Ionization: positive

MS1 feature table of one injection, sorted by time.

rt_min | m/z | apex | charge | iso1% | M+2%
16.02 | 498.380 | 1.0e2 | - | - | -
16.02 | 437.360 | 9.6e1 | - | - | -
16.02 | 527.419 | 8.6e1 | - | - | -
16.02 | 703.530 | 8.4e1 | - | - | -
16.02 | 425.357 | 8.1e1 | - | - | -
16.02 | 435.356 | 7.8e1 | - | - | -
16.02 | 635.591 | 7.7e1 | - | - | -
16.02 | 284.908 | 6.3e1 | - | - | -
16.02 | 291.248 | 5.7e1 | - | - | -
16.02 | 790.564 | 5.5e1 | - | - | -
16.02 | 681.429 | 5.4e1 | - | - | -
16.02 | 672.490 | 5.0e1 | - | - | -
16.02 | 630.456 | 4.8e1 | - | - | -
16.02 | 389.268 | 4.5e1 | - | - | -
16.03 | 656.549 | 1.2e2 | - | - | -
16.03 | 581.562 | 1.1e2 | - | - | -
16.03 | 485.372 | 1.1e2 | - | - | -
16.03 | 450.384 | 9.3e1 | - | - | -
16.03 | 557.450 | 7.9e1 | - | - | -
16.03 | 182.959 | 7.1e1 | - | - | -
16.03 | 698.603 | 6.4e1 | - | - | -
16.03 | 408.347 | 6.0e1 | - | - | -
16.03 | 499.493 | 5.6e1 | - | - | -
16.03 | 691.663 | 4.7e1 | - | - | -
16.03 | 485.468 | 3.5e1 | - | - | -
16.04 | 612.516 | 1.3e2 | - | - | -
16.04 | 509.467 | 1.2e2 | - | - | -
16.04 | 465.394 | 9.3e1 | - | - | -
16.04 | 411.353 | 7.9e1 | - | - | -
16.04 | 665.652 | 4.2e1 | - | - | -
16.04 | 704.663 | 4.2e1 | - | - | -
16.04 | 730.538 | 4.0e1 | - | - | -
16.05 | 598.497 | 9.5e1 | - | - | -
16.05 | 443.322 | 9.0e1 | - | - | -
16.05 | 658.601 | 8.9e1 | - | - | -
16.05 | 543.424 | 8.5e1 | - | - | -
16.05 | 486.385 | 7.1e1 | - | - | -
16.05 | 699.585 | 5.5e1 | - | - | -
16.05 | 610.162 | 4.7e1 | - | - | -
16.05 | 102.091 | 3.8e1 | - | - | -
16.06 | 519.444 | 1.1e2 | - | - | -
16.06 | 380.317 | 8.1e1 | - | - | -
16.06 | 475.383 | 8.0e1 | - | - | -
16.06 | 338.331 | 6.5e1 | - | - | -
16.06 | 655.549 | 5.9e1 | - | - | -
16.06 | 556.558 | 5.6e1 | - | - | -
16.06 | 402.281 | 5.1e1 | - | - | -
16.06 | 513.511 | 4.9e1 | - | - | -
16.06 | 716.528 | 4.2e1 | - | - | -
16.06 | 428.408 | 3.9e1 | - | - | -
16.06 | 588.388 | 3.7e1 | - | - | -
16.07 | 658.486 | 1.2e2 | - | - | -
16.07 | 610.600 | 1.2e2 | - | - | -
16.07 | 493.432 | 1.1e2 | - | - | -
16.07 | 530.436 | 1.1e2 | - | - | -
16.07 | 616.445 | 9.3e1 | 1 | 51 | -
16.07 | 569.556 | 8.6e1 | - | - | -
16.07 | 313.230 | 6.3e1 | - | - | -
16.07 | 682.601 | 6.3e1 | - | - | -
16.07 | 363.262 | 5.9e1 | - | - | -
16.07 | 528.534 | 5.6e1 | - | - | -
16.07 | 701.515 | 3.9e1 | - | - | -
16.07 | 145.957 | 3.7e1 | - | - | -
16.08 | 535.472 | 1.4e2 | - | - | -
16.08 | 553.527 | 1.3e2 | - | - | -
16.08 | 581.555 | 1.1e2 | - | - | -
16.08 | 478.414 | 9.8e1 | - | - | -
16.08 | 746.541 | 7.8e1 | - | - | -
16.08 | 488.395 | 7.0e1 | - | - | -
16.08 | 541.428 | 6.7e1 | - | - | -
16.08 | 394.331 | 6.2e1 | - | - | -
16.08 | 282.273 | 4.2e1 | - | - | -
16.08 | 689.659 | 4.1e1 | - | - | -
16.08 | 494.795 | 3.6e1 | - | - | -
16.08 | 507.452 | 1.1e2 | - | - | -
16.08 | 426.382 | 9.8e1 | - | - | -
16.08 | 670.567 | 9.6e1 | - | - | -
16.08 | 516.426 | 8.3e1 | - | - | -
16.08 | 502.415 | 8.1e1 | - | - | -
16.08 | 273.163 | 7.7e1 | - | - | -
16.08 | 500.489 | 6.6e1 | - | - | -
16.08 | 635.601 | 6.2e1 | - | - | -
16.08 | 408.352 | 5.9e1 | - | - | -
16.08 | 353.282 | 5.8e1 | - | - | -
16.08 | 284.904 | 5.4e1 | - | - | -
16.08 | 474.386 | 5.0e1 | - | - | -
16.09 | 605.551 | 1.2e2 | - | - | -
16.09 | 547.471 | 1.2e2 | - | - | -
16.09 | 561.497 | 1.1e2 | - | - | -
16.09 | 335.271 | 1.1e2 | - | - | -
16.09 | 423.345 | 1.0e2 | - | - | -
16.09 | 495.443 | 1.0e2 | - | - | -
16.09 | 621.576 | 9.8e1 | - | - | -
16.09 | 573.500 | 9.3e1 | - | - | -
16.09 | 674.624 | 8.6e1 | - | - | -
16.09 | 484.469 | 8.5e1 | 1 | 45 | -
16.09 | 613.508 | 8.4e1 | - | - | -
16.09 | 672.604 | 8.1e1 | - | - | -
16.09 | 688.642 | 6.3e1 | - | - | -
16.09 | 651.628 | 6.3e1 | - | - | -
